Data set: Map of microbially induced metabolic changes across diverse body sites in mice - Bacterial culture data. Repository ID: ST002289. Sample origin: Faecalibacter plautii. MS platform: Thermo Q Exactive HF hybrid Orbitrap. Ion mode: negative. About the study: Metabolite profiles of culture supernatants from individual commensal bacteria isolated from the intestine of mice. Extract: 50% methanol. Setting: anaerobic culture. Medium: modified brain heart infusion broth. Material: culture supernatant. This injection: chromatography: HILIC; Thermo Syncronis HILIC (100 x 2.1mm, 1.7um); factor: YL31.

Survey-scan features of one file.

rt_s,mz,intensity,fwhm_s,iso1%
408,222.867,7.5e4,15,-
408,394.745,3.4e4,10,-
408,396.742,3.1e4,9,-
408,452.704,2.8e4,9,-
408,341.145,2.7e4,3,-
408,350.764,2.6e4,14,-
408,336.095,2.4e4,3,-
408,633.323,2.3e4,7,-
408,462.732,1.6e4,8,-
408,512.659,1.4e4,5,-
408,456.698,1.3e4,9,-
408,398.739,1.3e4,8,-
408,358.004,1.2e4,7,-
408,317.040,1.1e4,4,-
408,379.036,1.1e4,7,-
408,172.867,1.1e5,15,-
408,296.799,4.7e4,15,-
408,232.896,3.1e4,10,-
408,237.100,2.7e4,5,-
408,412.716,2.3e4,13,-
408,392.748,2.3e4,6,-
408,420.748,2.1e4,6,-
408,340.781,2.1e4,10,-
408,238.841,2.0e4,9,-
408,422.745,1.5e4,11,-
408,556.312,1.4e4,7,-
408,478.706,1.3e4,8,-
408,480.703,1.2e4,5,-
408,432.774,1.1e4,6,-
409,128.878,8.0e4,15,-
409,304.831,6.8e4,10,-
409,337.017,4.1e4,6,-
409,330.202,3.6e4,6,-
409,454.701,2.8e4,11,-
409,404.774,2.8e4,8,-
409,348.813,2.7e4,8,-
409,282.822,2.5e4,15,-
409,290.927,2.4e4,3,-
409,366.178,2.4e4,4,-
409,292.925,2.3e4,3,-
409,119.946,2.3e4,15,-
409,306.828,2.2e4,7,-
409,372.993,1.7e4,4,-
409,164.909,1.7e4,11,-
409,417.216,1.7e4,6,-
409,364.786,1.6e4,7,-
409,176.889,1.4e4,11,-
409,396.972,1.3e4,3,-
409,318.808,1.2e4,9,-
409,339.014,1.2e4,5,-
409,488.735,1.2e4,6,-
409,528.633,1.1e4,4,-
409,352.991,1.1e4,4,-
409,315.035,1.1e5,5,-
409,317.032,3.5e4,4,-
409,235.108,3.2e4,6,-
409,325.064,2.6e4,9,-
409,406.771,1.9e4,8,-
409,430.777,1.9e4,8,-
409,347.046,1.7e4,10,-
409,402.777,1.7e4,8,-
409,446.020,1.6e4,8,-
409,418.751,1.3e4,6,-
409,320.805,1.2e4,9,-
409,131.084,1.2e4,8,-
409,374.990,1.2e4,3,-
409,480.793,1.1e4,7,-
410,113.008,4.8e4,7,-
410,174.864,1.7e4,17,-
410,130.874,1.2e4,9,-
410,168.875,1.1e4,8,-
411,257.956,9.7e4,4,-
411,346.816,5.8e4,9,-
411,103.960,4.6e4,18,-
411,344.818,4.5e4,9,-
411,414.803,3.4e4,7,-
411,279.058,2.7e4,8,-
411,412.806,2.3e4,11,-
411,394.975,1.7e4,5,-
411,217.047,1.4e4,4,-
411,141.967,1.2e4,7,-
411,265.987,1.1e5,8,-
411,188.045,1.0e5,5,-
411,290.854,6.3e4,9,-
411,356.844,5.9e4,8,-
411,146.982,4.5e4,11,-
411,267.985,3.3e4,9,-
411,372.818,3.0e4,9,-
411,190.042,2.9e4,5,-
411,424.832,2.8e4,9,-
411,351.076,2.1e4,3,-
411,428.779,1.7e4,8,-
411,416.800,1.5e4,10,-
411,148.979,1.5e4,15,-
411,74.962,1.3e4,8,-
411,472.761,1.3e4,8,-
411,588.236,1.3e4,7,-
411,328.837,1.3e4,8,-
412,529.284,9.3e4,3,-
412,364.197,6.6e4,3,-
